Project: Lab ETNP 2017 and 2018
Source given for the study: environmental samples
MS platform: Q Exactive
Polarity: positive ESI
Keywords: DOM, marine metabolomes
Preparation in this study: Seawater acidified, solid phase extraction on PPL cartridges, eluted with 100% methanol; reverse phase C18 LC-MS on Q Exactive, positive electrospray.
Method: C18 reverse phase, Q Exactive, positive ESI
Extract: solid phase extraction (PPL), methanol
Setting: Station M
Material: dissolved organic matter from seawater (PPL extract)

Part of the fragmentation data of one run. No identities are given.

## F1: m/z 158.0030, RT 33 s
75.936: 55
78.997: 73
93.946: 29
97.008: 415
106.992: 408
116.962: 78
125.003: 999
134.973: 114
158.003: 20

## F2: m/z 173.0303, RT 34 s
97.008: 26
99.003: 110
122.019: 623
132.004: 159
150.014: 999

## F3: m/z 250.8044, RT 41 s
80.948: 999
82.945: 276
84.960: 74
124.898: 22
129.053: 70
163.028: 29
167.014: 24
169.011: 51
185.008: 96
185.024: 24
187.022: 184
190.953: 24
204.973: 68
206.118: 20
213.005: 33
222.984: 25
233.093: 28
233.128: 57
234.114: 23

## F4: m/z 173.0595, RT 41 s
88.969: 32
90.903: 125
90.948: 31
97.008: 29
99.003: 139
105.935: 72
113.964: 22
114.972: 26
122.019: 645
123.946: 106
125.962: 25
128.951: 201
129.052: 21
131.930: 79
132.004: 165
136.001: 23
146.961: 198
149.941: 356
149.961: 27
150.014: 999
167.951: 33
173.059: 351

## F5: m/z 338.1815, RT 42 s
80.948: 377
82.945: 174
83.049: 128
84.081: 94
87.044: 112
88.076: 404
95.049: 95
96.081: 101
98.060: 344
100.076: 106
101.060: 143
110.060: 143
112.076: 215
114.092: 100
118.086: 532
124.076: 108
128.071: 116
130.087: 230
132.102: 144
142.087: 188
144.102: 462
156.102: 134
160.097: 598
174.113: 532
188.129: 96
218.139: 126
288.143: 165
320.172: 999

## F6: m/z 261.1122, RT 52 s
129.052: 211
155.049: 40
163.028: 5
243.101: 185
261.112: 999

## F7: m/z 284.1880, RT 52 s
115.056: 999
122.952: 21
133.067: 27
150.103: 22
159.080: 20
163.028: 131
177.093: 62
181.039: 30
220.099: 34
221.119: 298
242.985: 121
260.996: 87
284.189: 71

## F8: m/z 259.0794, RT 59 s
83.049: 18
84.081: 18
114.863: 15
124.839: 15
128.071: 28
139.076: 23
167.071: 24
171.115: 19
199.110: 19
211.025: 15
213.005: 24
241.122: 16
259.079: 999

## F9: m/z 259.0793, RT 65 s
80.086: 8
116.071: 16
127.040: 12
137.024: 10
139.076: 12
139.087: 9
149.060: 12
185.080: 11
199.058: 23
199.111: 15
209.081: 11
235.912: 9
241.122: 11
241.156: 14
259.079: 999

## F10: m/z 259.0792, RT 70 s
81.070: 11
121.065: 21
153.094: 11
153.989: 11
155.031: 17
159.117: 13
167.071: 14
199.058: 12
241.119: 38
259.079: 999

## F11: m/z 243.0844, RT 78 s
138.911: 15
151.076: 22
183.101: 18
184.236: 17
225.088: 18
225.127: 16
243.085: 999

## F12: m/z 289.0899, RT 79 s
90.977: 314
171.063: 12
220.935: 104
237.909: 27
271.078: 16
271.107: 16
271.134: 16
289.090: 999

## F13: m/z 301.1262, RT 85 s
89.002: 12
135.044: 15
143.085: 13
208.926: 14
222.130: 12
236.923: 25
237.075: 13
241.119: 23
254.934: 20
255.136: 15
283.132: 21
301.126: 999

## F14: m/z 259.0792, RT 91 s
81.070: 16
95.049: 19
135.081: 18
139.076: 15
142.086: 17
171.117: 25
241.120: 30
249.072: 16
249.757: 16
259.079: 999

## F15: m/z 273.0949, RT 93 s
75.034: 13
120.081: 14
141.053: 19
155.032: 18
176.093: 15
213.124: 25
245.149: 14
255.082: 32
255.110: 20
255.136: 29
273.095: 999

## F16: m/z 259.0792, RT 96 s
86.097: 23
121.065: 23
126.055: 23
139.076: 19
199.110: 47
215.118: 23
241.122: 25
241.207: 21
259.080: 999

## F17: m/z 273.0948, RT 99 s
176.095: 14
199.111: 12
229.135: 20
255.081: 17
273.095: 999

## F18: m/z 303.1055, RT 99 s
84.960: 12
97.075: 12
127.087: 19
201.124: 49
243.136: 40
256.957: 19
271.130: 22
285.094: 36
285.147: 38
303.105: 999

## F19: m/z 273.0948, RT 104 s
95.049: 14
95.086: 17
96.953: 15
155.032: 18
176.932: 13
177.080: 18
181.086: 17
183.118: 14
213.072: 16
213.092: 16
213.125: 19
255.135: 18
273.095: 999

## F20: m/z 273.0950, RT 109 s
155.069: 19
159.069: 15
176.094: 27
207.914: 15
211.144: 14
213.125: 19
227.109: 20
255.078: 17
273.096: 999

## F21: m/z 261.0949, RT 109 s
86.097: 137
187.152: 21
191.069: 20
201.092: 29
237.909: 50
244.097: 39
261.095: 999

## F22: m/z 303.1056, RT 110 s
90.977: 13
117.904: 12
135.081: 11
201.124: 15
243.085: 24
243.136: 24
256.882: 14
285.093: 36
285.121: 14
285.148: 25
303.105: 999

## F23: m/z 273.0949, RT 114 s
78.876: 10
80.050: 14
97.065: 15
111.092: 12
116.071: 18
130.086: 11
155.031: 11
169.100: 13
184.849: 12
213.124: 21
255.135: 37
273.095: 999

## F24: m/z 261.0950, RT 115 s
85.028: 13
86.097: 33
87.063: 13
137.060: 14
214.925: 13
215.107: 12
216.104: 14
233.094: 15
237.908: 40
243.113: 24
255.919: 16
261.095: 999

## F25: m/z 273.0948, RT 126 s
86.060: 16
93.070: 20
95.121: 13
125.060: 15
141.066: 45
149.062: 14
149.095: 14
155.032: 17
167.070: 17
177.055: 18
229.099: 23
241.064: 17
241.119: 40
255.080: 29
255.135: 44
255.173: 18
273.094: 999

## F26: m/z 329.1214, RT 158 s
81.070: 14
87.061: 15
102.056: 14
123.080: 22
128.070: 14
131.085: 18
133.101: 25
142.905: 14
147.080: 14
173.097: 15
177.091: 29
181.086: 14
189.088: 16
201.091: 21
210.112: 14
217.920: 15
247.097: 21
265.108: 26
266.103: 20
293.102: 21
294.096: 22
294.131: 18
297.146: 17
311.161: 51
311.194: 14
312.106: 37
329.118: 999

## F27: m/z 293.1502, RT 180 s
109.065: 15
121.064: 11
124.076: 11
131.086: 12
133.101: 12
136.076: 11
149.060: 11
162.092: 11
187.112: 11
188.108: 13
192.101: 18
201.091: 10
219.114: 10
233.093: 26
233.129: 21
243.112: 12
247.107: 11
247.144: 24
248.129: 14
249.161: 18
261.086: 25
261.136: 124
270.064: 10
275.102: 36
275.139: 83
275.169: 13
276.123: 12
293.154: 999

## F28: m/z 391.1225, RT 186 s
149.024: 461
155.031: 15
167.034: 54
185.042: 26
243.082: 13
273.095: 61
331.100: 134
345.141: 11
359.124: 12
373.095: 10
373.137: 34
373.179: 10
391.120: 999

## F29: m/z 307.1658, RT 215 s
110.060: 20
159.081: 18
160.114: 16
162.128: 20
173.096: 28
182.053: 24
188.107: 20
201.091: 17
203.155: 42
206.118: 41
215.108: 26
218.119: 19
243.103: 22
244.097: 19
247.106: 26
247.145: 734
261.122: 33
261.160: 17
262.107: 17
266.139: 24
271.137: 18
275.103: 54
275.140: 100
279.133: 19
289.117: 58
289.155: 71
290.103: 18
307.168: 999

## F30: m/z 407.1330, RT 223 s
109.065: 36
186.092: 41
199.112: 37
209.096: 41
229.122: 39
237.130: 36
255.103: 58
283.096: 43
315.133: 38
325.108: 38
329.111: 73
333.105: 41
333.144: 50
343.120: 79
347.121: 64
347.164: 41
349.184: 159
357.103: 43
361.134: 78
361.176: 36
366.119: 44
371.115: 50
375.116: 76
375.156: 73
389.084: 39
389.126: 229
389.173: 145
407.136: 999
